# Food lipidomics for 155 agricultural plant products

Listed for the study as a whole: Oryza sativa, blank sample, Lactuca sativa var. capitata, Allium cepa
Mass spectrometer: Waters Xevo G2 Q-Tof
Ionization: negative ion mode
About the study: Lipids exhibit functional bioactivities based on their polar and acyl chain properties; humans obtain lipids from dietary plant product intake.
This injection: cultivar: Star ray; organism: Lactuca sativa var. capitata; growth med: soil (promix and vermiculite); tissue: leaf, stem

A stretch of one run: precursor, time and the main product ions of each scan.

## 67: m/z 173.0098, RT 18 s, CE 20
| m/z | rel. int. |
|---|---|
| 132.0445 | 100 |

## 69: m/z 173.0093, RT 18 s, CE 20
| m/z | rel. int. |
|---|---|
| 173.0059 | 100 |

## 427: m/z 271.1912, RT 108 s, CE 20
| m/z | rel. int. |
|---|---|
| 199.1744 | 100 |

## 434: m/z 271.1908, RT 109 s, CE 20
| m/z | rel. int. |
|---|---|
| 206.8694 | 100 |

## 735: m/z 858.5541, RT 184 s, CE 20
| m/z | rel. int. |
|---|---|
| 140.0166 | 6 |
| 153.0027 | 5 |
| 178.8861 | 5 |
| 179.1017 | 4 |
| 279.2328 | 65 |
| 280.2341 | 11 |
| 347.2576 | 78 |
| 348.2707 | 21 |
| 365.2725 | 13 |
| 476.2716 | 5 |
| 562.3036 | 4 |
| 770.4548 | 7 |
| 823.5238 | 4 |
| 824.5359 | 100 |
| 825.5493 | 40 |
| 826.5469 | 27 |
| 827.5425 | 4 |

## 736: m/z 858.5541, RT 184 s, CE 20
| m/z | rel. int. |
|---|---|
| 269.1870 | 10 |
| 279.2214 | 8 |
| 279.2383 | 10 |
| 280.2335 | 17 |
| 293.1925 | 18 |
| 293.2720 | 12 |
| 347.2591 | 66 |
| 348.2596 | 19 |
| 365.2699 | 39 |
| 458.2692 | 4 |
| 476.3056 | 3 |
| 531.2988 | 3 |
| 711.3495 | 5 |
| 754.6157 | 4 |
| 770.4652 | 4 |
| 824.5436 | 100 |
| 825.4537 | 3 |
| 825.5493 | 46 |
| 827.7676 | 9 |
| 858.5586 | 6 |

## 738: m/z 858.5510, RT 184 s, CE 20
| m/z | rel. int. |
|---|---|
| 140.0072 | 6 |
| 279.2358 | 49 |
| 280.2484 | 18 |
| 347.2302 | 9 |
| 347.2583 | 69 |
| 348.2606 | 17 |
| 365.2704 | 26 |
| 366.2712 | 4 |
| 476.2644 | 11 |
| 544.2990 | 5 |
| 563.2761 | 14 |
| 817.5557 | 3 |
| 824.5535 | 100 |
| 825.5495 | 38 |
| 826.5503 | 7 |
| 858.5397 | 8 |

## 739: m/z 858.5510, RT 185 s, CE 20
| m/z | rel. int. |
|---|---|
| 185.1559 | 5 |
| 196.0408 | 6 |
| 279.2318 | 42 |
| 280.2276 | 5 |
| 285.1649 | 4 |
| 347.2567 | 100 |
| 348.2583 | 16 |
| 349.2685 | 5 |
| 365.2600 | 14 |
| 365.2795 | 16 |
| 366.2807 | 4 |
| 544.3208 | 3 |
| 643.4349 | 4 |
| 714.4092 | 3 |
| 770.4693 | 3 |
| 823.4330 | 3 |
| 824.5492 | 73 |
| 825.5496 | 60 |
| 826.5529 | 17 |

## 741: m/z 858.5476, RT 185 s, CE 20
| m/z | rel. int. |
|---|---|
| 279.2307 | 46 |
| 280.2332 | 7 |
| 347.2595 | 100 |
| 348.2582 | 21 |
| 349.2029 | 3 |
| 365.2558 | 17 |
| 365.2736 | 20 |
| 366.2806 | 11 |
| 562.3195 | 6 |
| 562.3622 | 6 |
| 824.5400 | 81 |
| 825.5451 | 54 |
| 826.5595 | 19 |
| 858.5460 | 9 |

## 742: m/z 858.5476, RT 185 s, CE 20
| m/z | rel. int. |
|---|---|
| 279.2309 | 47 |
| 280.2414 | 10 |
| 311.1874 | 5 |
| 347.2582 | 79 |
| 348.2662 | 21 |
| 365.2691 | 27 |
| 366.2644 | 4 |
| 429.1562 | 3 |
| 476.2818 | 8 |
| 770.4567 | 5 |
| 824.5446 | 100 |
| 825.5464 | 46 |
| 826.5638 | 8 |
| 858.5414 | 10 |

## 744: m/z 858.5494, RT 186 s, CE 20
| m/z | rel. int. |
|---|---|
| 116.9580 | 7 |
| 196.0438 | 7 |
| 279.2341 | 43 |
| 280.2368 | 12 |
| 347.2578 | 86 |
| 348.2647 | 19 |
| 365.2711 | 26 |
| 366.2727 | 3 |
| 476.2808 | 7 |
| 544.2969 | 5 |
| 818.3220 | 3 |
| 824.5457 | 100 |
| 825.5533 | 36 |
| 826.5558 | 4 |
| 858.5576 | 9 |

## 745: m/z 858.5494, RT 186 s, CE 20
| m/z | rel. int. |
|---|---|
| 167.0088 | 4 |
| 178.0179 | 4 |
| 196.0323 | 7 |
| 279.2303 | 58 |
| 280.2341 | 6 |
| 281.2556 | 4 |
| 291.2002 | 4 |
| 347.2578 | 100 |
| 348.2523 | 6 |
| 348.2850 | 5 |
| 349.2598 | 7 |
| 365.2693 | 20 |
| 366.2837 | 7 |
| 476.2766 | 10 |
| 490.2263 | 4 |
| 500.2734 | 3 |
| 533.4514 | 7 |
| 559.3218 | 3 |
| 689.4197 | 5 |
| 770.4547 | 18 |
| 824.5423 | 94 |
| 825.5471 | 72 |
| 826.5526 | 10 |
| 826.7364 | 10 |

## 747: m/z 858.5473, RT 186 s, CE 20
| m/z | rel. int. |
|---|---|
| 196.0467 | 5 |
| 268.1920 | 4 |
| 279.2241 | 30 |
| 279.2386 | 32 |
| 280.2434 | 9 |
| 293.1521 | 3 |
| 347.2208 | 4 |
| 347.2611 | 67 |
| 348.2651 | 21 |
| 365.2710 | 19 |
| 616.4011 | 5 |
| 729.3372 | 5 |
| 783.4932 | 3 |
| 824.5532 | 100 |
| 825.5612 | 49 |
| 826.5588 | 7 |
| 858.5435 | 16 |

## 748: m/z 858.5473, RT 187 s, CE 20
| m/z | rel. int. |
|---|---|
| 266.9645 | 8 |
| 279.2260 | 27 |
| 280.2408 | 8 |
| 347.2542 | 87 |
| 348.2510 | 3 |
| 348.2711 | 6 |
| 365.2568 | 13 |
| 443.2634 | 4 |
| 459.2882 | 3 |
| 824.5485 | 100 |
| 824.6025 | 36 |
| 825.5452 | 57 |
| 825.7217 | 8 |
| 826.5659 | 16 |
| 858.5431 | 8 |

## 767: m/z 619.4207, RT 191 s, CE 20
| m/z | rel. int. |
|---|---|
| 127.0387 | 100 |

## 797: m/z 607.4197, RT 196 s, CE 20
| m/z | rel. int. |
|---|---|
| 586.8116 | 100 |

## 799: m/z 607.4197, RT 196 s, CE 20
| m/z | rel. int. |
|---|---|
| 405.6685 | 100 |

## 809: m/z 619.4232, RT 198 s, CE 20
| m/z | rel. int. |
|---|---|
| 197.8060 | 100 |

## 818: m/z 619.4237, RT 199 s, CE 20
| m/z | rel. int. |
|---|---|
| 102.7260 | 100 |

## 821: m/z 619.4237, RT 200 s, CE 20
| m/z | rel. int. |
|---|---|
| 183.1373 | 100 |

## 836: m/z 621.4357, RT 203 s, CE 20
| m/z | rel. int. |
|---|---|
| 604.3688 | 100 |

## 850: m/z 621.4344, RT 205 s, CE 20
| m/z | rel. int. |
|---|---|
| 322.0612 | 100 |

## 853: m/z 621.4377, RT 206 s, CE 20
| m/z | rel. int. |
|---|---|
| 136.5891 | 100 |

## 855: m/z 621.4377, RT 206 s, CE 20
| m/z | rel. int. |
|---|---|
| 106.7908 | 100 |

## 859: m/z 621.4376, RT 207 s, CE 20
| m/z | rel. int. |
|---|---|
| 193.0912 | 100 |

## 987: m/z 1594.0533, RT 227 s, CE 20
| m/z | rel. int. |
|---|---|
| 147.2949 | 4 |
| 277.2108 | 43 |
| 278.2276 | 6 |
| 513.2902 | 13 |
| 514.2909 | 3 |
| 773.4761 | 7 |
| 773.5302 | 12 |
| 818.5358 | 4 |
| 819.5137 | 100 |
| 820.5254 | 30 |
| 821.5569 | 4 |
| 1348.9078 | 7 |
| 1403.4652 | 9 |

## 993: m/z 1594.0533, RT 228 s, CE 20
| m/z | rel. int. |
|---|---|
| 253.0868 | 4 |
| 277.1883 | 5 |
| 277.2170 | 31 |
| 278.2052 | 23 |
| 278.2253 | 13 |
| 513.3137 | 5 |
| 773.5133 | 19 |
| 773.5634 | 5 |
| 774.5278 | 18 |
| 813.6006 | 7 |
| 818.5281 | 7 |
| 819.5275 | 100 |
| 820.4818 | 16 |
| 820.5300 | 31 |
| 843.5226 | 5 |
| 845.5225 | 5 |
| 1548.0388 | 13 |
| 1549.0601 | 4 |

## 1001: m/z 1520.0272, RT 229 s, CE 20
| m/z | rel. int. |
|---|---|
| 745.5006 | 100 |
| 746.5055 | 50 |
| 747.5074 | 3 |

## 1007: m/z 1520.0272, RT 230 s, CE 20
| m/z | rel. int. |
|---|---|
| 745.4974 | 100 |
| 746.5018 | 26 |
| 747.5018 | 5 |

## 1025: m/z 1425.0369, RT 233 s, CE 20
| m/z | rel. int. |
|---|---|
| 279.2315 | 16 |
| 709.4802 | 100 |
| 710.4858 | 32 |
| 1425.0415 | 13 |
